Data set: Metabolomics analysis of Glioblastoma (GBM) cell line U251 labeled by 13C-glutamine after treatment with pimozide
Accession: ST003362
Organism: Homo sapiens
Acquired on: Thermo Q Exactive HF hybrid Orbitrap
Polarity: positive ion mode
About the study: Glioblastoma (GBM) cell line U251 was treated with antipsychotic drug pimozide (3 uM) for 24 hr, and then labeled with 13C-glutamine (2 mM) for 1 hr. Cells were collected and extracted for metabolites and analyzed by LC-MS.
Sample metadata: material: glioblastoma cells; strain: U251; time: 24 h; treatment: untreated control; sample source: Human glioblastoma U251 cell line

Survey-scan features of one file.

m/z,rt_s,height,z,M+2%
670.869,410,3.3e5,-,-
410.848,410,3.3e5,-,-
440.876,410,3.2e5,-,-
176.936,410,3.1e5,-,-
234.917,410,3.0e5,-,-
372.889,410,3.0e5,-,-
536.856,410,2.9e5,-,-
738.856,410,2.9e5,-,-
466.910,410,2.8e5,-,-
358.874,410,2.8e5,-,-
560.836,410,2.5e5,-,-
508.865,410,2.3e5,-,-
522.881,410,2.2e5,-,-
328.884,410,2.1e5,-,-
222.899,410,2.1e5,-,-
426.861,410,2.0e5,-,-
452.931,410,1.9e5,-,-
462.861,410,1.7e5,-,-
478.835,410,1.6e5,-,-
476.876,411,1.1e6,-,-
450.936,411,1.0e6,-,-
558.878,411,9.4e5,-,-
586.911,411,8.9e5,-,-
640.879,411,7.4e5,-,-
654.895,411,6.7e5,-,-
247.165,411,6.2e5,-,-
325.132,411,5.6e5,-,-
394.873,411,5.5e5,-,-
108.948,411,5.3e5,-,-
626.863,411,5.0e5,-,-
600.926,411,4.8e5,-,-
668.911,411,4.5e5,-,-
544.865,411,4.5e5,-,-
722.883,411,4.3e5,-,-
532.940,411,4.1e5,-,-
139.098,411,3.8e5,-,-
140.082,411,3.7e5,-,-
446.887,411,3.5e5,-,-
163.097,411,3.0e5,-,-
790.869,411,2.8e5,-,-
694.850,411,2.4e5,-,-
736.898,411,2.2e5,-,-
560.878,411,2.0e5,-,-
478.873,411,2.0e5,-,-
638.922,411,1.1e6,-,-
516.965,411,8.8e5,-,-
378.899,411,8.6e5,-,-
584.953,411,8.4e5,-,-
610.890,411,7.3e5,-,-
706.908,411,6.5e5,-,-
652.938,411,6.4e5,-,-
127.123,411,6.0e5,-,-
528.890,411,5.7e5,-,-
692.893,411,5.2e5,-,-
448.978,411,4.5e5,-,-
708.866,411,4.4e5,-,-
720.924,411,3.9e5,-,-
774.895,411,3.3e5,-,-
666.953,411,3.0e5,-,-
430.912,411,2.8e5,-,-
678.877,411,2.8e5,-,-
788.910,411,2.7e5,-,-
776.855,411,2.7e5,-,-
515.007,411,2.3e5,-,-
596.877,411,1.5e5,-,-
650.981,411,4.6e5,-,-
487.979,411,4.0e5,-,-
309.957,411,3.4e5,-,-
270.001,411,3.3e5,-,-
758.920,411,3.1e5,-,-
760.876,411,2.8e5,-,-
78.383,411,2.5e5,-,-
62.190,411,1.7e5,-,-
676.918,411,5.2e5,-,-
704.950,411,5.0e5,-,-
419.991,411,3.3e5,-,-
459.947,411,3.2e5,-,-
582.993,411,3.2e5,-,-
541.951,411,3.0e5,-,-
662.903,411,2.6e5,-,-
744.905,411,2.4e5,-,-
772.936,411,2.6e5,-,-
266.055,411,2.8e5,-,-
343.114,412,1.8e5,-,-
228.099,412,9.4e5,-,-
112.112,412,5.9e5,-,-
361.125,412,2.5e5,-,-
263.146,412,2.4e5,-,-
224.128,412,2.2e5,-,-
178.992,412,1.7e5,-,-
283.094,412,1.6e5,-,-
218.138,412,8.0e5,-,-
287.088,412,4.5e5,-,-
394.017,412,1.8e5,-,-
123.080,412,1.8e5,-,-
401.156,412,1.8e5,-,-
202.191,412,1.4e5,-,-
200.974,412,1.4e5,-,-
152.022,412,3.6e5,-,-
299.088,412,1.9e5,-,-
260.002,412,1.8e5,-,-
357.130,412,1.8e5,-,-
250.081,412,9.4e5,-,-
326.030,412,4.7e5,-,-
345.130,412,3.8e5,-,-
285.129,412,1.8e5,-,-
72.081,412,1.7e5,-,-
258.043,412,5.3e5,-,-
312.015,412,4.1e5,-,-
307.109,412,1.8e5,-,-
332.083,412,1.6e5,-,-
122.081,412,1.5e5,-,-
244.027,413,8.1e5,-,-
114.066,413,4.2e5,-,-
114.091,413,2.0e5,-,-
155.055,413,1.7e5,-,-
340.045,413,1.6e5,-,-
311.146,413,1.6e5,-,-
166.053,414,4.6e5,-,-
285.967,414,1.5e5,-,-
116.070,414,1.5e5,-,-
185.960,414,4.2e5,-,-
551.968,414,2.1e5,-,-
349.116,414,1.8e5,-,-
345.151,414,1.6e5,-,-
305.960,414,7.7e5,-,-
188.035,414,5.9e5,-,-
387.962,414,5.0e5,-,-
469.966,414,3.5e5,-,-
202.006,414,3.2e5,-,-
135.022,414,3.0e5,-,-
318.068,414,2.8e5,-,-
537.953,414,2.2e5,-,-
299.983,414,2.1e5,-,-
287.070,414,1.6e5,-,-
210.017,414,4.9e5,-,-
401.978,414,4.6e5,-,-
149.992,414,3.1e5,-,-
373.947,414,1.9e5,-,-
82.945,414,1.7e5,-,-
237.973,414,8.4e5,-,-
333.991,414,3.8e5,-,-
483.982,414,1.9e5,-,-
319.975,414,1.1e6,-,-
448.014,414,2.7e5,-,-
455.950,414,2.3e5,-,-
298.024,415,7.9e5,-,-
434.000,415,4.7e5,-,-
351.997,415,4.4e5,-,-
366.011,415,4.0e5,-,-
380.026,415,1.6e5,-,-
292.020,415,1.5e5,-,-
216.022,415,5.4e5,-,-
516.002,415,2.7e5,-,-
315.977,415,2.4e5,-,-
301.007,415,1.9e5,-,-
311.025,415,1.9e5,-,-
583.991,415,1.8e5,-,-
275.058,415,1.8e5,-,-
180.003,415,9.9e5,-,-
102.055,415,8.3e5,-,-
165.032,415,7.7e5,1,-
391.121,415,4.1e5,-,-
305.069,415,2.5e5,-,-
343.045,415,2.1e5,-,-
373.056,415,2.1e5,-,-
219.063,415,1.9e5,-,-
262.006,415,1.8e5,-,-
449.994,415,5.8e5,-,-
599.983,415,2.1e5,-,-
387.072,415,2.1e5,-,-
247.035,415,2.0e5,-,-
367.991,416,3.9e5,-,-
142.047,416,3.2e5,-,-
435.977,416,2.2e5,-,-
74.060,416,6.6e5,-,-
517.981,416,3.3e5,-,-
560.027,416,2.4e5,-,-
464.009,416,9.2e5,1,-
531.997,416,6.1e5,-,-
410.038,416,3.8e5,-,-
421.131,416,9.2e5,-,-
478.025,416,5.6e5,-,-
546.014,416,5.0e5,-,-
329.993,416,3.6e5,-,-
613.997,416,2.8e5,-,-
489.118,416,2.4e5,-,-
628.013,416,2.1e5,-,-
385.182,416,2.1e5,-,-
302.073,416,4.4e5,-,-
350.083,416,3.0e5,-,-
444.097,417,7.7e5,-,-
221.018,417,5.8e5,-,-
484.053,417,4.6e5,-,-
62.857,417,1.8e5,-,-
512.085,417,6.6e5,-,-
309.957,417,5.7e5,-,-
64.857,417,3.6e5,-,-
66.774,417,1.8e5,-,-
430.913,417,5.0e5,-,-
